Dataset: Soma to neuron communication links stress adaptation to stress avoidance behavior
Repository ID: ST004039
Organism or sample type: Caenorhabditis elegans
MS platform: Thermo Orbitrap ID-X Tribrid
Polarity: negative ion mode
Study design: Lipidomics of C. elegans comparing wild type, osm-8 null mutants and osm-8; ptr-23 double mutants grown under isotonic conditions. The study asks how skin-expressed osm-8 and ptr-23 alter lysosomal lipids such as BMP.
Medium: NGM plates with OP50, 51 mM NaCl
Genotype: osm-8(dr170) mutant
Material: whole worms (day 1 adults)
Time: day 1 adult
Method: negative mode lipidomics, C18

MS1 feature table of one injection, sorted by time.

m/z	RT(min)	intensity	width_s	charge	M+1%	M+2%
683.1007	16.49	4.3e4	23	-	-	-
641.5472	16.51	7.6e4	6	-	-	-
439.3062	16.51	3.6e4	11	-	-	-
704.5584	16.54	2.3e5	9	-	-	-
833.6741	16.54	2.0e5	9	1	45	-
858.6660	16.54	2.0e5	8	-	-	-
305.1240	16.54	7.6e4	78	-	-	-
654.5674	16.54	7.3e4	6	-	-	-
474.2857	16.54	6.6e4	29	-	-	-
427.2696	16.54	5.7e4	58	-	-	-
543.2806	16.54	5.6e4	15	-	-	-
314.0097	16.54	5.5e4	44	-	-	-
325.2746	16.54	4.9e4	104	-	-	-
589.3588	16.54	4.2e4	15	-	-	-
730.5992	16.57	2.4e5	8	1	46	-
754.6186	16.57	2.0e5	6	-	-	-
702.5432	16.57	2.0e5	6	-	-	-
403.2333	16.57	1.8e5	11	-	-	-
363.2020	16.57	1.6e5	114	-	-	-
459.2596	16.57	1.5e5	37	-	-	-
750.5863	16.57	1.4e5	8	-	-	-
441.2853	16.57	8.0e4	41	-	-	-
487.2907	16.57	7.2e4	23	-	-	-
257.2395	16.57	6.1e4	64	-	-	-
425.2903	16.57	5.5e4	85	-	-	-
429.2853	16.57	5.5e4	67	-	-	-
476.2578	16.57	5.4e4	23	-	-	-
301.0927	16.57	5.3e4	108	-	-	-
551.3069	16.57	5.3e4	47	-	-	-
393.1763	16.57	5.2e4	11	-	-	-
284.1219	16.57	5.0e4	12	-	-	-
353.3058	16.57	4.9e4	29	-	-	-
261.1705	16.57	4.8e4	66	-	-	-
383.3163	16.57	4.6e4	17	-	-	-
573.3277	16.57	4.6e4	29	-	-	-
587.3067	16.57	4.1e4	29	-	-	-
499.3273	16.57	3.9e4	21	-	-	-
766.5749	16.59	1.5e5	6	-	-	-
463.2544	16.59	7.4e4	50	-	-	-
905.5201	16.59	7.3e4	9	-	-	-
